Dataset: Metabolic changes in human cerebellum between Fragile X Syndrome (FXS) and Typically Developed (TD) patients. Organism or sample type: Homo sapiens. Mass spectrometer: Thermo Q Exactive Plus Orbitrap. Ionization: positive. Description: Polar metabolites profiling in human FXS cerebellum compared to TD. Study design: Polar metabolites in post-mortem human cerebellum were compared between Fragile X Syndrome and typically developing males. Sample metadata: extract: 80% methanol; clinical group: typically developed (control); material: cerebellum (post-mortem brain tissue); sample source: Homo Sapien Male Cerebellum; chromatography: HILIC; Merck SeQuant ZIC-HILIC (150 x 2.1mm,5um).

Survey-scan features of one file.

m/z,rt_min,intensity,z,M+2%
322.143,3.39,2.4e5,1,-
232.027,3.39,1.3e5,-,-
277.085,3.39,9.1e4,-,-
215.154,3.39,6.0e4,-,-
169.170,3.39,4.8e4,-,-
318.166,3.39,4.6e4,-,-
274.176,3.39,3.4e4,-,-
113.103,3.39,3.3e4,-,-
203.129,3.39,3.2e4,-,-
608.311,3.39,2.8e4,-,-
363.223,3.42,7.8e4,-,-
300.155,3.42,4.2e4,-,-
212.081,3.42,2.6e4,-,-
639.611,3.42,2.3e4,-,-
128.082,3.44,3.3e5,-,-
120.081,3.44,2.3e5,-,-
225.121,3.44,7.6e4,-,-
299.081,3.44,7.3e4,-,-
145.097,3.44,6.8e4,-,-
163.042,3.44,5.4e4,-,-
132.048,3.44,5.3e4,-,-
188.092,3.44,4.5e4,-,-
229.118,3.44,4.2e4,-,-
320.127,3.44,3.6e4,-,-
219.174,3.44,3.1e4,-,-
420.245,3.44,3.0e4,-,-
131.016,3.44,2.8e4,-,-
667.642,3.44,2.3e4,-,-
263.139,3.47,3.4e5,-,-
253.128,3.47,1.8e5,1,-
310.128,3.47,4.6e4,-,-
124.087,3.47,4.6e4,-,-
153.091,3.47,3.1e4,-,-
334.172,3.47,2.9e4,-,-
176.038,3.47,2.6e4,-,-
697.652,3.47,2.5e4,-,-
216.123,3.47,2.5e4,-,-
180.159,3.47,2.5e4,-,-
262.074,3.47,2.4e4,-,-
130.106,3.47,2.1e4,-,-
140.071,3.49,3.8e4,-,-
304.175,3.49,3.2e4,-,-
329.128,3.49,2.7e4,-,-
281.149,3.52,2.2e5,-,-
124.112,3.52,4.5e4,-,-
167.107,3.52,4.0e4,-,-
245.090,3.52,3.9e4,-,-
298.186,3.52,3.7e4,-,-
266.138,3.52,2.6e4,-,-
234.153,3.54,2.8e5,-,-
116.071,3.54,2.1e5,-,-
270.154,3.57,1.5e5,-,-
294.206,3.57,2.3e4,-,-
824.768,3.59,4.0e4,-,-
139.087,3.59,2.7e4,-,-
184.060,3.59,2.7e4,-,-
89.073,3.59,2.7e4,-,-
111.044,3.59,2.6e4,-,-
247.129,3.59,2.4e4,-,-
278.248,3.59,2.3e4,-,-
147.076,3.59,2.3e4,-,-
303.145,3.61,1.2e5,-,-
264.142,3.61,5.5e4,-,-
158.173,3.61,4.6e4,-,-
128.954,3.61,3.7e4,-,-
282.153,3.61,3.5e4,-,-
365.185,3.61,2.8e4,-,-
172.146,3.61,2.8e4,-,-
392.287,3.61,2.7e4,-,-
195.088,3.61,2.3e4,-,-
204.087,3.61,2.2e4,-,-
144.102,3.64,2.9e4,-,-
556.441,3.64,2.8e4,-,-
200.201,3.64,2.8e4,-,-
423.260,3.64,2.2e4,-,-
880.831,3.66,4.7e4,-,-
366.213,3.66,4.5e4,-,-
124.087,3.66,4.2e4,-,-
222.098,3.66,3.0e4,-,-
176.092,3.66,2.4e4,-,-
308.279,3.66,2.3e4,-,-
121.040,3.69,8.3e4,-,-
244.154,3.69,5.7e4,-,-
134.081,3.69,5.2e4,-,-
353.207,3.69,3.9e4,-,-
235.080,3.69,3.6e4,-,-
760.219,3.69,3.4e4,-,-
316.127,3.69,3.3e4,-,-
838.783,3.69,3.1e4,-,-
272.258,3.69,2.9e4,-,-
149.060,3.69,2.8e4,-,-
246.108,3.69,2.7e4,-,-
141.004,3.69,2.4e4,-,-
377.229,3.69,2.2e4,-,-
286.103,3.71,1.1e5,-,-
152.071,3.71,7.2e4,-,-
444.237,3.71,5.0e4,-,-
536.165,3.71,3.2e4,-,-
909.865,3.71,3.1e4,-,-
336.310,3.71,3.0e4,-,-
